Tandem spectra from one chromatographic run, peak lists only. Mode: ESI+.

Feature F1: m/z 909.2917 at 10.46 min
89.1106	10
102.1279	23
579.5311	15
580.5441	19
604.8249	104
605.8340	173
606.8511	155
607.8501	162
608.8544	120
609.8669	123
610.8817	63
611.8717	41
612.8884	41
652.6584	16
654.5979	12
909.2907	999

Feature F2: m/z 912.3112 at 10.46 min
287.2421	9
313.2785	7
339.2967	8
341.3053	6
565.5135	14
579.5231	7
591.5320	85
593.5379	8
606.8391	7
607.8529	177
608.8542	227
609.8631	198
610.8713	150
611.8745	88
612.8858	53
613.5112	9
613.8848	22
625.5195	19
639.5366	12
895.7591	21
895.7847	9
912.3107	999

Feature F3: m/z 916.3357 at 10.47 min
610.8702	39
611.8774	406
612.8842	356
613.8894	143
614.8901	11
916.3373	999

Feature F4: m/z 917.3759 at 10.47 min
611.8770	96
612.8843	999
613.8901	703
614.8920	62

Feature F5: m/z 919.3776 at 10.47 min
612.8879	46
613.8899	543
614.8934	999
615.8962	56

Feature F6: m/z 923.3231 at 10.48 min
88.1139	398
577.5162	999
578.5106	351
613.8879	336
634.8594	719
649.5113	303
919.7828	278

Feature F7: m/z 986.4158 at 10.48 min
88.1131	126
102.1277	45
103.1305	8
983.2803	8
986.4153	999

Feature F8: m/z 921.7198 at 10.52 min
88.1134	999
89.1162	109
918.9175	25
921.7251	355

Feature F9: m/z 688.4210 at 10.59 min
89.0572	42
133.0818	78
135.1190	65
177.1112	75
179.1783	23
243.2111	88
309.1914	138
369.3507	999
503.3043	497
671.4919	350

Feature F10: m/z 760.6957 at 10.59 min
88.0724	43
88.1131	793
184.0723	999
185.0717	108
695.5723	39
760.6865	882

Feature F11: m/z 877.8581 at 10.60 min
239.2368	27
263.2374	31
265.2523	51
266.2562	24
313.2737	27
339.2889	21
575.5009	394
576.5044	530
577.5150	768
578.5186	999
579.5318	483
580.5346	534
603.5312	650
604.5350	875
605.5515	25
606.5482	59
842.7662	25
860.7765	171
875.0009	58

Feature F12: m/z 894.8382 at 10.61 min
88.1128	409
337.2663	226
549.4836	185
575.5035	860
577.3665	236
577.5272	253
578.5266	182
579.5255	757
593.5220	334
593.5480	227
594.5470	651
603.5092	207
604.5411	233
605.5410	605
606.5500	567
807.5765	999
817.6310	181
829.6341	263
829.6804	405
859.7133	850
877.7277	333
877.7496	312

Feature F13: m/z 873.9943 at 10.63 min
184.0730	80
369.3561	83
552.5074	69
573.4833	69
573.5131	98
574.4905	222
575.5002	468
575.5448	143
576.5076	999
577.5156	51
578.5168	55
578.5427	97
591.5291	60
599.5043	428
600.5084	711
602.5005	68
602.5284	119
603.5284	54
758.5621	65
786.6024	419
838.7174	64
856.7447	532

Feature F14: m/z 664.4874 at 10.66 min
88.1142	195
89.1154	59
102.1296	84
103.1272	105
277.2162	104
369.3499	999
369.3708	339
439.1982	261
495.2651	277
496.2605	554
552.3221	244
563.3972	541
563.4196	98
576.4299	199
577.4402	249
608.3946	460
629.5212	312
629.5386	104
629.5598	234
647.4300	264
647.5485	475
647.6635	264

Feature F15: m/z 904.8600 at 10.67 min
575.4999	133
576.5071	39
577.5163	194
578.5204	44
579.5269	84
580.5344	73
581.5367	67
601.5188	143
602.5220	498
603.5278	829
604.5372	543
605.5446	999
606.5538	377
607.5579	542
608.5677	38
609.5726	50
629.5494	28
630.5529	71
631.5623	349
869.7845	43
887.7931	233

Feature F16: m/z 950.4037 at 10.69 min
612.8953	12
613.8915	216
614.8906	25
644.9367	49
645.9454	473
646.9493	44
947.3791	10
950.4032	999

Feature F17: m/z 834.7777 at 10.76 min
184.0742	482
313.2753	23
533.4897	30
535.4852	32
535.5103	105
537.5211	858
549.4747	27
561.5237	920
563.5360	157
565.5607	42
575.5063	289
575.5432	34
577.5189	114
589.5646	40
774.5692	63
774.5911	25
817.7637	226
817.8293	30
834.7892	999

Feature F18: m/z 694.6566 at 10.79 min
147.1176	26
161.1320	23
162.1354	21
369.3519	418
370.3549	999
371.3583	630
397.3833	31
579.5322	472

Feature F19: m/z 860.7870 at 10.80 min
337.2635	18
343.1874	15
344.1969	18
537.5150	34
559.5078	62
561.5217	116
563.4980	28
563.5421	246
565.5566	259
575.5046	92
587.5206	62
587.5391	172
589.5587	53
601.5214	68
603.5289	16
759.5834	22
800.6035	125
843.7246	23
843.7480	23
843.7867	102
857.7502	23
860.7855	999

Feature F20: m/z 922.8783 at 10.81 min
59.0623	9
74.0996	9
88.1132	97
313.2722	7
337.2717	6
575.5033	23
576.5160	6
577.5173	103
578.5207	21
580.5294	8
601.5133	21
623.4849	8
623.5106	7
625.5145	33
649.5189	42
835.5911	15
887.7269	18
887.7618	5
905.7488	36
905.7910	15
922.8696	999

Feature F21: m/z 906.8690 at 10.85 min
575.5027	34
576.5047	83
577.5135	237
578.5203	48
579.5262	61
603.5315	249
604.5358	792
605.5411	999
606.5522	352
607.5580	603
608.5683	352
609.5702	375
631.5627	32
632.5666	114
633.5745	256
889.8063	51

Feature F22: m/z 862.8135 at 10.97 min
561.5223	231
563.5369	142
565.5530	999
575.5010	124
577.5194	30
589.5522	567
591.5748	25
603.5312	98
617.5870	28
845.7917	119
862.8148	931

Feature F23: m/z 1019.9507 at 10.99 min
102.1279	12
147.1154	9
287.2734	9
367.3366	11
369.3499	398
651.6030	17
731.6833	10
737.6927	36
937.8151	339
961.8337	9
1019.9433	999

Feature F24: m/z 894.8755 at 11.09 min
551.5020	69
579.5330	649
593.5491	148
607.5637	999
621.5810	171

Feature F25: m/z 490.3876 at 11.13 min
83.0869	27
88.1145	50
100.1131	434
102.1287	20
135.1185	11
149.0245	20
361.2160	9
369.3369	25
369.3545	47
370.3513	305
391.2836	32
490.3861	999

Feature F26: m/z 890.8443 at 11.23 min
575.5020	184
589.5512	140
591.5708	70
593.5834	999
603.5266	64
617.5826	727
873.8271	104
890.8499	961

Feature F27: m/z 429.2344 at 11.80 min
88.1134	46
89.1149	8
102.1291	42
103.1308	22
149.0954	20
163.1116	34
165.0908	214
175.1118	12
177.0891	23
187.1129	9
191.1064	28
205.1216	33
219.1407	20
233.1548	8
303.2293	8
368.9858	17
369.1367	8
371.1703	12
383.3303	11
401.3420	22
411.3667	18
429.2400	999

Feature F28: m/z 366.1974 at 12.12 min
88.1131	595
201.0466	118
203.0517	24
204.0549	28
279.0928	999
366.1985	330

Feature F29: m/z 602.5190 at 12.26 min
88.1131	586
133.0856	36
177.1143	14
178.1156	13
212.1177	49
384.3200	15
385.3246	17
415.2440	26
416.2577	63
417.2594	82
525.2157	58
537.2540	34
585.4157	23
585.4512	26
602.5154	999

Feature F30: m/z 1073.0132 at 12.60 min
549.4874	10
575.5012	5
577.5158	105
603.5328	48
605.5493	6
631.5578	5
687.6244	15
745.7002	5
771.7177	18
773.7310	246
775.7498	20
799.7494	110
801.7643	11
827.7805	7
1055.9841	15
1073.0157	999

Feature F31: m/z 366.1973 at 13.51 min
88.1133	567
201.0465	105
203.0517	25
204.0566	23
279.0934	999
366.1982	300

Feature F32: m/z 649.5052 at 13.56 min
88.1129	139
562.4001	999

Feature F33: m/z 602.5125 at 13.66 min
88.1132	508
89.0599	15
133.0850	16
177.1138	11
212.1188	69
385.3152	28
413.2645	12
415.2513	19
416.2554	55
417.2678	71
441.3813	17
482.2141	18
525.2184	24
537.2572	25
555.2727	17
585.4042	11
585.4361	28
602.5139	999

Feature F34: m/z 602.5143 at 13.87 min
88.1132	999
89.0588	30
133.0868	35
177.1112	21
212.1183	173
384.3151	49
385.3336	22
415.2512	37
416.2582	129
417.2554	169
441.3829	33
525.2230	26
537.2571	47

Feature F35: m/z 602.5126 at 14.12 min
88.1137	999
89.0614	21
133.0875	39
212.1182	117
385.3198	22
413.2625	21
415.2494	35
416.2628	109
417.2603	172
525.2202	36
542.1644	26
542.2531	21
585.4447	102

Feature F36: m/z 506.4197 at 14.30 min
88.1135	329
102.1286	72
116.1439	999
506.4204	686

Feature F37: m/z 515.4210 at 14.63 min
55.0206	12
88.1135	158
89.0066	14
89.1171	14
100.1117	8
101.1075	8
102.1291	83
115.0205	21
116.1447	6
125.1059	18
143.0157	155
161.0273	13
329.2128	159
347.2194	18
413.2646	45
414.2729	78
416.2108	7
437.2094	23
455.2231	95
455.2576	6
498.3822	6
515.4171	999

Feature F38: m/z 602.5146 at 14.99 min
88.1132	999
133.0861	42
177.1086	59
212.1179	220
415.2492	42
416.2610	130
417.2572	176
525.2140	90
537.2564	94

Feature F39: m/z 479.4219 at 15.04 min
88.1135	999
89.1166	231

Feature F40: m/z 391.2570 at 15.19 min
71.0878	29
113.1333	23
149.0237	999
167.0343	123
261.1486	23
279.1595	76

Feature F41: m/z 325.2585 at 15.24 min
84.0803	30
88.1132	999
102.1276	33
127.0874	26
196.1429	41
208.1692	91
220.9667	36
222.9787	49
223.1079	72
224.1041	32
224.1753	44
226.1802	27
238.1534	189
242.1878	118
264.9875	150
265.0359	78
265.1558	27
265.2061	25
266.1490	31
266.1846	37
283.1732	47
308.2496	31

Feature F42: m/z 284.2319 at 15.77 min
84.0828	38
88.1131	999
102.1277	49
102.9699	72
114.9613	60
143.1524	39
163.9680	61
163.9995	59
164.0269	43
165.0063	36
197.1311	78
199.1805	184
201.1587	57
224.0339	67
224.1355	49
225.1210	39
239.1503	51
242.1496	84
249.1827	39
266.1767	41
267.1349	55
284.2306	612

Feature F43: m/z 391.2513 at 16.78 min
71.0874	29
113.1330	24
149.0232	999
167.0336	125
261.1484	22
279.1590	75

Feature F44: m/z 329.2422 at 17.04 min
80.9741	39
88.1133	130
98.9850	999
102.1288	165
107.9680	31
165.0387	70
174.9920	417
176.9890	199
180.9785	43
181.0490	74
247.0051	53
250.9991	181
252.9975	413
262.9765	31
268.9298	47
268.9457	54
269.0827	29
270.1497	32
285.0118	29
294.2065	35
312.3211	28
329.2442	499

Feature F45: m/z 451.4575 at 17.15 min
59.0628	493
60.0650	110
60.0832	116
88.1139	254
89.1161	37
102.1285	999
149.0234	24
331.0215	64
350.3395	77
352.3557	177
364.2327	30
366.1102	83
368.2099	23
391.0877	74
391.0980	50
391.2120	140
391.2862	23
392.2896	74
415.3097	80
416.2356	32
433.2478	25
451.4591	571

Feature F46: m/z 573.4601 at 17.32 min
59.0629	154
88.1137	15
355.2865	13
356.2964	20
384.3265	21
412.3486	24
413.2592	19
414.2692	11
415.2741	33
453.1829	41
513.1589	23
513.2108	35
513.2388	18
538.3240	19
538.4655	9
538.4980	12
556.3905	13
573.4632	999

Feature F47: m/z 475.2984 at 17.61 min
88.1132	50
251.0458	151
256.9640	39
295.1952	279
307.1102	158
353.1396	38
354.9641	43
355.2131	79
355.2290	26
363.1725	387
393.2971	43
396.9405	15
413.2613	21
414.9443	59
414.9679	36
415.0324	28
415.1357	160
415.1668	47
415.2708	274
419.2329	234
457.3375	16
475.2964	999

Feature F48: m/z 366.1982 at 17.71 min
88.1133	484
201.0459	111
279.0928	999
306.1571	20
366.1989	319

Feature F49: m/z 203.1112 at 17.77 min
82.9988	999
101.0089	780
101.9505	38
102.0911	36
102.1284	70
111.0033	28
119.0200	24
120.9637	25
143.0199	131
143.0548	961
161.0668	40
161.0926	38
161.9669	24
203.1117	375

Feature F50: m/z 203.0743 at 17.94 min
60.0476	22
82.9993	999
101.0088	762
101.9506	24
102.0919	42
111.0033	26
125.0462	26
143.0190	100
143.0554	877
161.0645	79
188.1286	22
203.0751	105

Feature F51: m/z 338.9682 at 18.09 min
98.9766	318
154.9328	38
158.9019	52
158.9956	426
159.0332	206
174.9394	168
180.9769	60
214.9571	38
216.9837	83
218.8656	43
218.9247	101
218.9513	67
219.0185	175
219.0513	207
219.0879	77
256.9621	589
256.9978	68
278.9331	60
278.9826	67
279.0647	96
279.0785	46
338.9671	999

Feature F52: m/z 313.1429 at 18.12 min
65.0421	27
88.1139	34
91.0554	846
121.0284	53
149.0236	999
205.0886	310
226.1576	27
239.0726	50
253.0132	43
296.1865	27
296.2160	38
313.1446	420

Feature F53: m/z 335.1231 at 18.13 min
88.1122	52
98.9755	49
149.0234	56
155.0023	30
155.0328	19
165.1086	22
172.9451	40
176.9334	29
214.9541	119
216.9484	130
248.8989	15
252.1762	23
256.9271	31
256.9671	486
257.0025	24
257.0407	16
274.8874	40
274.9142	27
274.9355	52
274.9662	19
317.0150	37
335.1235	999

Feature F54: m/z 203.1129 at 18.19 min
82.9991	984
101.0090	749
101.9499	22
102.0926	22
111.0058	30
143.0193	140
143.0548	999
161.0588	22
161.0676	31
161.9662	24
203.1140	326

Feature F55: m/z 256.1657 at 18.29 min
59.0505	47
84.0833	93
85.0408	91
89.0587	36
105.0352	272
119.0854	44
127.0512	46
127.0866	330
127.1196	35
133.0901	78
138.0894	38
154.0927	41
155.1170	43
163.0748	749
173.0941	51
173.1284	46
196.1427	46
197.0930	65
198.1244	35
214.1553	220
239.1377	999
256.1653	596

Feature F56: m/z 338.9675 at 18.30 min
98.9765	277
154.9313	40
158.9958	349
159.0334	189
174.9399	64
180.9794	98
214.9596	51
216.9815	44
218.9218	50
218.9490	54
219.0174	180
219.0540	210
219.0938	51
252.1783	43
256.9645	740
257.0054	44
260.9549	32
278.9459	32
279.0548	47
279.0764	41
279.1491	41
338.9677	999

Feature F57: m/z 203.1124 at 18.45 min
82.9988	999
101.0094	737
111.0049	35
142.9778	30
143.0202	76
143.0556	899
186.1091	25
203.1114	355

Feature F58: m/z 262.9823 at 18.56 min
82.9990	418
101.0091	563
101.9495	52
104.9923	176
111.0045	20
119.0190	29
142.9762	28
143.0193	288
143.0551	999
161.0651	53
162.0049	43
179.0497	29
180.9768	35
203.0373	34
203.0772	342
203.1129	834
221.1156	30
245.0019	23
262.9820	476

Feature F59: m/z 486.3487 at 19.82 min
88.1132	406
100.1138	12
102.1274	8
217.9627	48
260.0070	33
322.0151	37
365.9886	16
366.0163	90
381.9922	24
399.2579	12
425.9755	25
426.0536	59
486.3540	999

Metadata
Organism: Rattus norvegicus
Sex: Male
Time: 126 week of age
Method: RP LC-QTOF
Strain: high capacity runner (HCR)
Material: plasma
Treatment: untrained control
Project: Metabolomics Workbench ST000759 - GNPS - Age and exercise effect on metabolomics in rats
